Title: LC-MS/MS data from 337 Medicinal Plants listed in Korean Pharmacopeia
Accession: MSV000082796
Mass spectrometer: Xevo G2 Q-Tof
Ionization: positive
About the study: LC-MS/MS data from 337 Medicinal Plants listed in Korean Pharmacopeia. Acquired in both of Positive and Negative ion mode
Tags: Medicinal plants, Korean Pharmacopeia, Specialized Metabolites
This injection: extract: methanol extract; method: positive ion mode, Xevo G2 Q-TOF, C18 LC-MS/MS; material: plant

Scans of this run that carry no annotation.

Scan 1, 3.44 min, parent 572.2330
112.075 0.183
145.025 0.208
145.049 0.199
146.036 0.053
163.041 1.000
164.054 0.041
187.042 0.068
248.115 0.160
248.130 0.723
249.134 0.125
249.145 0.057
250.128 0.069
270.983 0.050
366.985 0.080
410.163 0.075

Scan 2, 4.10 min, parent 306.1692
112.905 0.062
131.047 0.031
135.043 1.000
136.043 0.127
136.049 0.134
148.038 0.076
153.079 0.031
161.063 0.045
220.024 0.055
246.143 0.252
247.151 0.061

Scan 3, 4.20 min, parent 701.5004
219.124 0.010
274.029 0.008
338.113 0.009
390.974 0.006
415.260 0.014
458.326 0.018
588.372 0.035
683.469 0.009
683.497 0.031
684.490 0.011
690.024 0.006
696.660 0.005
701.498 1.000

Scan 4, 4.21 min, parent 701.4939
389.257 0.031
392.901 0.010
452.014 0.010
588.420 0.015
589.407 0.010
631.086 0.012
683.486 0.013
685.479 0.023
701.496 1.000

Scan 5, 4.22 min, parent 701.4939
351.903 0.040
508.580 0.020
701.489 1.000

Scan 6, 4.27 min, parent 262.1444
103.056 0.156
117.030 0.899
118.034 0.107
145.026 1.000
146.028 0.276
149.025 0.063
149.060 0.281
149.097 0.112
152.065 0.049
163.037 0.244
164.997 0.107
177.032 0.107
177.053 0.617
187.104 0.098
205.100 0.122
246.110 0.068

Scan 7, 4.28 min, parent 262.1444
106.042 0.102
107.066 0.060
112.075 0.078
117.031 0.646
121.044 0.061
123.036 0.069
134.033 0.112
136.050 0.073
145.030 1.000
146.034 0.089
149.052 0.099
174.081 0.082
177.048 0.141
177.056 0.146
178.055 0.093
183.859 0.088
215.098 0.061
248.091 0.078

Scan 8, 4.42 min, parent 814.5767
289.183 0.005
447.439 0.007
457.331 0.005
475.711 0.005
534.109 0.007
757.818 0.007
760.088 0.006
796.563 0.007
797.577 0.006
814.577 1.000

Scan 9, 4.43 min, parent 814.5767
561.463 0.007
588.411 0.008
603.408 0.011
682.495 0.006
718.629 0.012
783.381 0.008
796.581 0.009
814.580 1.000

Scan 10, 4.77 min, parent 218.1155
102.048 0.159
103.013 0.093
103.055 0.794
131.045 1.000
131.052 0.298
132.052 0.173
133.102 0.159
138.954 0.285
142.074 0.159
156.979 0.099

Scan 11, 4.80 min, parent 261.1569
107.030 0.043
128.050 0.135
136.928 0.155
140.953 0.053
164.998 0.147
178.914 0.077
201.167 0.089
207.035 0.075
261.159 1.000

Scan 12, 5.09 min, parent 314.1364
117.031 0.557
121.065 1.000
135.043 0.190
136.052 0.087
145.028 0.741
146.027 0.078
146.036 0.085
149.059 0.055
150.070 0.082
175.979 0.053
177.055 0.350
177.065 0.087
178.055 0.125
180.925 0.048
198.044 0.068
215.023 0.087
219.979 0.077
234.977 0.078
